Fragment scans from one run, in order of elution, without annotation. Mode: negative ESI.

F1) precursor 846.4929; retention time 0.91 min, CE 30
303.235 (rel. 4)
750.540 (rel. 26)
752.559 (rel. 100)
846.499 (rel. 14)

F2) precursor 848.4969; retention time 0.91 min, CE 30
303.228 (rel. 3)
752.560 (rel. 100)
754.568 (rel. 17)
848.504 (rel. 11)

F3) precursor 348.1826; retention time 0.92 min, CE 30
65.996 (rel. 2)
78.919 (rel. 37)
124.006 (rel. 38)
126.055 (rel. 5)
135.058 (rel. 4)
138.027 (rel. 5)
143.037 (rel. 3)
155.108 (rel. 4)
163.149 (rel. 4)
164.157 (rel. 3)
174.059 (rel. 1)
183.107 (rel. 3)
330.258 (rel. 2)
348.179 (rel. 100)

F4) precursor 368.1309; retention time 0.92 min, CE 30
71.016 (rel. 2)
78.919 (rel. 9)
80.916 (rel. 100)
83.016 (rel. 2)
87.009 (rel. 2)
130.034 (rel. 2)
347.259 (rel. 13)
350.265 (rel. 3)

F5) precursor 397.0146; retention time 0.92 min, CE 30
78.918 (rel. 5)
80.918 (rel. 2)
143.024 (rel. 2)
347.257 (rel. 100)
365.267 (rel. 11)

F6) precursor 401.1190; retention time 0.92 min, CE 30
78.919 (rel. 8)
80.915 (rel. 11)
108.020 (rel. 4)
112.041 (rel. 3)
151.025 (rel. 100)
347.259 (rel. 7)
365.282 (rel. 5)

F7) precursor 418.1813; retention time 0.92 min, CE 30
66.004 (rel. 4)
72.995 (rel. 5)
78.918 (rel. 33)
80.916 (rel. 100)
81.035 (rel. 6)
109.028 (rel. 14)
112.041 (rel. 30)
160.052 (rel. 2)
183.101 (rel. 34)
205.120 (rel. 3)
223.132 (rel. 5)
247.133 (rel. 3)
249.056 (rel. 3)
261.154 (rel. 15)

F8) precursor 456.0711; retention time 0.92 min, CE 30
78.919 (rel. 95)
80.916 (rel. 10)
126.054 (rel. 100)
159.055 (rel. 4)
161.069 (rel. 5)
228.025 (rel. 3)
251.105 (rel. 2)
260.134 (rel. 4)
286.114 (rel. 9)
332.163 (rel. 12)
346.089 (rel. 4)

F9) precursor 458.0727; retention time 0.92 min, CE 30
78.918 (rel. 2)
80.915 (rel. 90)
126.055 (rel. 100)
209.058 (rel. 2)
227.023 (rel. 3)
251.104 (rel. 3)
332.157 (rel. 4)

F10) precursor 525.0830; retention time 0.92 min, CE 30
57.975 (rel. 2)
78.922 (rel. 10)
80.916 (rel. 100)
129.009 (rel. 4)
129.020 (rel. 3)
149.026 (rel. 2)
156.068 (rel. 12)
173.015 (rel. 5)
195.099 (rel. 3)
206.988 (rel. 20)
332.250 (rel. 5)

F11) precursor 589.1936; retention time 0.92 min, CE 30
78.918 (rel. 100)
80.916 (rel. 2)
177.029 (rel. 4)
562.372 (rel. 2)

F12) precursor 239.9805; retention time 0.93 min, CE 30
80.917 (rel. 100)

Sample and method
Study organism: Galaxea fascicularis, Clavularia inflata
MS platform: ABI Sciex 6600 TripleTOF
Study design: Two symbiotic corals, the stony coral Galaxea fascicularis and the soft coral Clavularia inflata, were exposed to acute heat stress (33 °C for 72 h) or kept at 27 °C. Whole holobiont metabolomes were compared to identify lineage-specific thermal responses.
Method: HILIC, negative mode
Material: whole coral holobiont
Treatment: heat stress (33 °C)
Time: 72 h
Dataset: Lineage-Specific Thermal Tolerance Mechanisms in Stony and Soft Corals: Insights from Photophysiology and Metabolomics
